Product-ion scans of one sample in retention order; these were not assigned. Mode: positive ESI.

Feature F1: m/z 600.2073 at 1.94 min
#m/z (Th)	norm. int.
240.2689	6.3
319.1944	98.6
320.1992	78.6
337.2051	10.0
338.2079	8.2
488.2487	4.7
490.2445	5.6
600.2124	100.0

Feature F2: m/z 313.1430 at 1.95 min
#m/z (Th)	norm. int.
59.0629	8.0
91.0538	77.9
119.0925	5.7
149.0249	100.0
205.0874	21.0
205.0985	7.4
313.1452	6.1

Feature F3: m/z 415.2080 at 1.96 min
#m/z (Th)	norm. int.
69.0391	0.8
87.0640	1.2
104.1064	2.3
112.9908	1.7
119.0876	16.8
121.1174	0.7
127.0342	0.7
136.9355	1.1
149.0359	1.2
155.0665	0.8
165.0853	1.2
184.0740	5.9
189.0099	2.2
195.0382	2.2
232.9838	1.5
240.0977	1.0
275.1569	9.1
296.0619	2.2
296.3067	1.6
303.0833	5.8
303.1056	1.7
309.2018	2.2
309.2165	6.7
310.2233	1.7
319.1880	13.2
319.2003	3.9
319.2210	2.5
397.3150	2.5
415.2117	100.0

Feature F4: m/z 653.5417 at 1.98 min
#m/z (Th)	norm. int.
59.0634	13.7
373.2100	3.3
459.3429	6.9
474.2538	1.6
474.2772	4.9
510.3419	1.7
510.3650	1.1
533.3337	0.9
533.3640	5.1
571.4684	2.4
593.4230	2.4
593.4677	3.0
595.2361	1.2
635.4085	1.9
651.4679	5.1
651.4949	1.3
653.5410	100.0

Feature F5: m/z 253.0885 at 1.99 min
#m/z (Th)	norm. int.
59.0630	38.4
116.9681	72.4
134.9790	6.6
195.0361	100.0
253.0899	8.5

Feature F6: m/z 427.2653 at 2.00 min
#m/z (Th)	norm. int.
71.0845	4.2
72.0896	3.6
113.0223	12.0
156.0394	49.2
169.0467	39.4
177.0901	3.8
183.0629	7.6
206.1263	5.9
211.0949	13.1
216.1636	4.2
217.0159	11.4
217.0263	6.8
225.1075	13.1
226.1129	4.2
226.1255	3.7
232.9883	20.9
234.1493	4.3
239.1195	5.3
240.1326	35.3
241.1462	7.0
254.1467	14.3
255.1221	7.9
268.1267	6.9
269.1351	69.3
285.1278	18.7
290.2153	3.6
308.2425	3.7
324.3254	8.8
334.0847	5.2
374.3132	5.5
381.2558	22.3
392.3258	6.8
409.3433	5.7
410.3309	78.9
410.3556	10.7
427.2712	100.0

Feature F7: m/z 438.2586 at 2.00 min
#m/z (Th)	norm. int.
133.0857	4.6
155.0143	6.2
239.1491	18.0
266.2839	36.5
284.2959	16.2
319.1935	100.0
320.1989	10.6
337.1967	10.1
364.2628	6.2
378.2325	41.7
380.2296	4.7
420.2814	13.3
420.2997	7.3
421.3543	19.2

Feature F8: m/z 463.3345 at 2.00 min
#m/z (Th)	norm. int.
59.0624	46.2
195.0393	23.1
209.1105	6.6
332.9339	4.1
341.0168	4.2
342.0197	8.4
359.1887	100.0
359.2369	12.9
401.2218	13.7
403.1724	43.4
403.2073	9.1
409.3633	18.4
428.3183	9.4
445.3237	28.8
463.3334	91.2

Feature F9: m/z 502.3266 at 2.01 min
#m/z (Th)	norm. int.
88.0748	8.2
100.1096	4.4
104.1093	5.6
217.0161	29.3
217.0345	12.9
308.2525	5.8
361.2606	8.3
441.2545	4.6
443.2511	100.0
443.2921	6.9
459.2503	27.7
485.3335	10.9
485.3423	12.1

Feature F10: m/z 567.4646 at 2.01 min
#m/z (Th)	norm. int.
59.0635	18.0
111.0785	6.7
195.0367	10.0
214.1911	7.0
283.1601	10.7
319.1921	5.7
373.1763	21.5
373.2172	12.3
373.3003	24.5
403.2717	20.7
424.2534	13.1
447.2789	10.1
447.3022	6.7
465.3023	25.7
504.4055	3.6
507.2861	14.3
507.3490	34.0
509.2811	14.3
509.3145	10.8
510.3412	16.1
514.4618	3.6
531.4365	29.3
532.4074	11.0
532.4476	23.8
549.4663	16.7
550.2650	18.6
567.4597	100.0

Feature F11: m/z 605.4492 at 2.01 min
#m/z (Th)	norm. int.
217.0191	41.5
325.2105	100.0
411.0490	36.4
605.4487	31.5

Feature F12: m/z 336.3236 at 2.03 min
#m/z (Th)	norm. int.
81.0703	4.5
83.0887	6.8
89.0613	12.5
95.0859	7.7
100.0747	6.4
133.0847	13.3
151.0977	30.3
195.0348	16.6
204.1434	4.6
219.2139	4.2
221.2203	8.0
237.0845	9.9
249.2111	6.8
301.2917	15.7
319.2897	100.0
336.3220	98.8

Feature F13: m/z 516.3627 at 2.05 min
#m/z (Th)	norm. int.
104.1110	3.9
161.0159	1.8
184.0760	8.6
217.0170	2.1
268.2981	5.3
327.2889	9.5
413.2680	4.7
419.3579	5.2
439.2927	2.3
457.2880	42.3
499.3705	3.2
516.3646	100.0

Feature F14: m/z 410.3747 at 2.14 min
#m/z (Th)	norm. int.
59.0622	53.4
71.0869	2.4
115.0772	2.3
149.0240	44.2
167.0351	4.8
261.1479	4.7
279.1629	3.1
393.2264	14.5
393.3214	4.5
410.3746	100.0

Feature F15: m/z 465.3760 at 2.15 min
#m/z (Th)	norm. int.
59.0631	20.6
89.0613	13.9
133.0880	21.7
195.0361	24.4
208.0297	11.6
209.0343	15.5
223.0650	16.0
225.0745	12.1
256.9587	19.4
267.0040	19.7
281.0555	24.8
283.1718	70.0
293.3035	100.0
307.1906	14.1
310.3226	16.6
311.3114	39.1
311.3218	11.8
331.1455	14.7
343.0255	17.4
344.9549	12.5
345.2208	32.4
357.0774	15.2
369.2107	36.1
369.2232	15.5
391.2830	66.4
392.1586	13.3
401.3538	24.2
402.3358	18.8
412.3264	30.0
429.3306	30.6
430.3317	34.8
430.3594	16.7
447.3102	42.6
448.2329	54.0
448.2626	11.4
448.3477	37.0

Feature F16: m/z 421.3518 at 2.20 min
#m/z (Th)	norm. int.
59.0624	7.4
89.0674	6.8
133.0861	7.0
133.0935	26.4
154.9333	6.0
194.9528	6.7
195.0366	10.1
198.9522	3.4
198.9636	17.0
239.1501	53.5
239.1648	7.5
256.9514	15.5
256.9702	5.8
256.9961	52.1
275.0044	4.0
326.0452	8.4
338.9774	13.3
340.9289	4.4
358.9634	9.1
403.3355	9.7
403.3596	4.8
404.1622	4.8
421.3573	100.0

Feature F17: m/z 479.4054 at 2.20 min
#m/z (Th)	norm. int.
59.0625	16.5
59.0773	2.2
59.0871	2.2
195.0343	4.6
195.0454	2.6
314.9733	6.7
314.9887	5.0
443.3596	9.9
462.3774	6.1
477.8731	6.2
479.4043	100.0

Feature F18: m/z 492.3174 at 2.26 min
#m/z (Th)	norm. int.
86.0956	4.6
100.1113	4.5
109.1020	4.7
163.0155	13.0
173.1021	4.7
181.0257	7.2
195.0415	5.0
211.1303	5.2
214.2588	6.6
245.1509	4.2
251.0412	16.8
251.0504	7.1
295.1968	6.2
307.1146	61.8
363.1706	100.0
419.2401	77.1
433.2657	12.0
439.3633	9.4
475.2919	92.6
475.3595	5.9
475.3749	6.8
475.4011	9.8

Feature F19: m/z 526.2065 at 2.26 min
#m/z (Th)	norm. int.
184.0736	27.9
185.0761	12.0
186.0798	5.2
223.0521	7.6
279.1116	4.0
327.1984	8.7
453.1279	16.1
509.1863	100.0

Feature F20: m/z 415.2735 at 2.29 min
#m/z (Th)	norm. int.
295.1945	100.0
313.2049	15.2
355.2196	19.8

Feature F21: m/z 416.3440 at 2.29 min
#m/z (Th)	norm. int.
59.0626	8.7
295.1949	27.4
296.1974	100.0
313.2042	4.2
314.2092	14.8
355.2191	5.3
356.2189	26.1
399.2518	4.8

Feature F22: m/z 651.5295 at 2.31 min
#m/z (Th)	norm. int.
59.0627	12.6
184.0732	41.7
185.0753	7.8
395.0830	3.6
457.3021	4.9
457.3260	2.2
489.2396	2.1
552.2484	1.8
607.3893	4.6
607.4150	3.6
651.5309	100.0

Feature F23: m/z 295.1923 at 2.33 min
#m/z (Th)	norm. int.
56.9700	0.9
82.9857	1.0
116.9677	8.2
117.9728	1.3
134.9789	1.5
152.9885	1.0
195.0351	16.1
196.0412	3.0
225.1129	1.2
237.0826	9.2
295.1943	100.0

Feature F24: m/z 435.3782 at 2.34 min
#m/z (Th)	norm. int.
59.0624	46.4
59.0703	6.1
80.9480	4.8
116.9663	5.7
145.0971	6.4
195.0369	14.8
199.1427	14.9
217.0338	15.6
295.1910	25.0
314.9808	9.4
377.1928	100.0
399.3250	5.3
417.3254	80.9

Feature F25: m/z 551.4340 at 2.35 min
#m/z (Th)	norm. int.
119.0855	24.3
120.0901	9.9
184.0702	8.5
237.1659	8.5
238.1695	8.9
279.1260	4.7
295.1954	100.0
298.1535	5.0
310.1388	6.7
313.2050	24.9
356.2855	11.6
357.2888	6.0
413.2074	4.5
414.1968	6.5
431.1246	6.6
490.2237	9.5
491.2247	17.9
491.2495	4.2
534.2902	78.7
551.4286	58.3

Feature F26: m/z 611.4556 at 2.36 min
#m/z (Th)	norm. int.
278.2220	7.9
279.2351	17.0
280.2306	8.3
280.2453	6.5
295.1955	100.0
296.1930	4.2
297.2431	5.4
313.2092	12.1
355.2101	5.9
355.2270	5.6
403.3611	6.8
404.3593	11.0
491.2341	13.4
524.3746	4.3
540.4487	7.5
551.2296	4.4
551.4331	82.6
558.4367	7.5
558.4642	27.0
576.4705	59.5
593.4819	9.2
594.4825	66.2

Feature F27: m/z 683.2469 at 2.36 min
#m/z (Th)	norm. int.
232.9848	8.2
294.9995	5.7
324.9077	13.1
427.0156	100.0
445.0127	10.8
445.0302	6.2
554.8431	7.9
623.3469	9.4
623.3702	6.3
683.2542	95.5

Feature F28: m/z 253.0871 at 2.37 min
#m/z (Th)	norm. int.
59.0631	35.0
116.9679	61.9
134.9794	4.9
195.0365	100.0
253.0907	9.7

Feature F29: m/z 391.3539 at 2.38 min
#m/z (Th)	norm. int.
55.0626	4.9
59.0625	52.6
59.0744	7.2
71.0866	4.6
116.9665	13.1
117.9697	9.5
149.0235	100.0
167.0327	27.6
195.0366	24.2
196.0396	30.9
197.0431	27.5
197.0587	4.6
232.9934	6.7
264.2253	7.1
331.0337	6.0
350.2882	4.1
350.3067	8.2
356.2859	8.3
371.0671	14.8
373.0560	11.7

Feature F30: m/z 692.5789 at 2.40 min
#m/z (Th)	norm. int.
100.1100	9.2
184.0766	14.6
487.2711	7.7
524.3701	100.0
541.3035	7.5
546.3275	5.7
546.3542	7.6
575.4713	5.8
629.4135	6.1
631.3961	4.1
632.2696	6.1
632.3203	6.1
632.4337	37.3
633.4333	10.2
633.4547	4.1
656.3919	4.1
675.3068	8.4
675.3896	11.9
675.4461	8.4
692.5720	77.7

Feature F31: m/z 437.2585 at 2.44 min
#m/z (Th)	norm. int.
59.0630	79.4
59.0747	10.8
195.0320	26.3
195.0438	11.8
213.1519	9.8
232.9804	10.3
243.1227	10.5
243.1557	10.5
245.2243	13.2
247.2685	10.6
256.9650	100.0
265.2496	35.7
274.9693	11.2
280.2372	11.3
281.2516	19.8
282.2501	22.7
304.9152	11.8
314.9928	26.9
316.9711	15.0
316.9998	15.0
317.0161	12.0
333.2533	9.2
336.1827	62.9
336.1967	14.4
339.2860	47.6
357.3013	32.9
377.1988	13.6
393.0235	23.4
395.2244	16.8
402.2759	20.3
402.3117	10.1
419.3387	20.7
419.3592	24.2
420.2818	13.8
420.3022	52.4
437.2588	82.2

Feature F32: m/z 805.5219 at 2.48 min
#m/z (Th)	norm. int.
86.0983	0.8
104.1055	3.8
104.1199	1.5
403.2081	0.7
506.3596	2.7
523.2359	5.9
524.3574	0.8
524.3806	1.7
532.2830	0.8
543.3372	5.6
543.3608	1.7
543.8415	2.5
543.8644	5.7
546.3581	1.2
622.4657	1.3
685.4509	10.9
686.3109	1.8
701.4620	8.5
701.4928	1.7
727.2374	1.8
745.2200	0.9
745.4291	0.9
745.4529	3.0
745.4781	1.6
787.5487	1.9
803.4508	1.9
805.5291	100.0

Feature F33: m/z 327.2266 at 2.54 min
#m/z (Th)	norm. int.
98.9875	0.7
152.0611	0.7
152.0793	0.6
153.0618	0.6
215.0267	1.2
228.0984	1.8
229.1086	0.7
251.0477	1.9
327.2281	100.0

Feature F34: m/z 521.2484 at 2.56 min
#m/z (Th)	norm. int.
116.9702	4.2
195.0307	15.0
217.0139	26.1
217.0300	11.1
239.0007	100.0
327.2258	45.0
461.1822	5.4
461.2328	16.7
462.3727	4.4
485.3947	5.6
503.4175	6.8

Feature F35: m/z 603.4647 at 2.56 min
#m/z (Th)	norm. int.
321.2102	100.0
339.2200	13.6
603.4656	74.2

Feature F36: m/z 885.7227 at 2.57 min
#m/z (Th)	norm. int.
321.2101	51.4
339.2220	8.4
603.4634	100.0
825.5012	4.1
885.7157	16.9

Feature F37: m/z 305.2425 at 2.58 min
#m/z (Th)	norm. int.
111.0924	27.8
113.0593	11.4
114.0627	8.6
116.9710	1.2
121.1006	2.4
184.9576	1.5
184.9770	7.3
195.0400	7.7
222.7871	1.6
222.8924	3.3
227.1711	4.2
229.7437	1.7
245.0845	2.6
288.1340	1.9
288.1539	7.5
303.2201	1.9
305.2439	100.0

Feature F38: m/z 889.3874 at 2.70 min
#m/z (Th)	norm. int.
59.0616	6.3
195.0344	26.8
253.0885	100.0
695.3292	5.3
695.3635	21.5
889.4003	13.6

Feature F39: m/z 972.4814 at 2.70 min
#m/z (Th)	norm. int.
581.2394	16.6
637.3033	100.0
654.3302	24.6
972.4789	13.6

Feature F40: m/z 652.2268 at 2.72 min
#m/z (Th)	norm. int.
184.0732	11.1
295.1956	14.7
321.2235	8.1
579.2115	5.5
635.2924	100.0
637.3336	8.8

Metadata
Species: Homo sapiens
Material: fasted plasma
Method: positive mode QTOF
Clinical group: bipolar disorder (type I)
Title: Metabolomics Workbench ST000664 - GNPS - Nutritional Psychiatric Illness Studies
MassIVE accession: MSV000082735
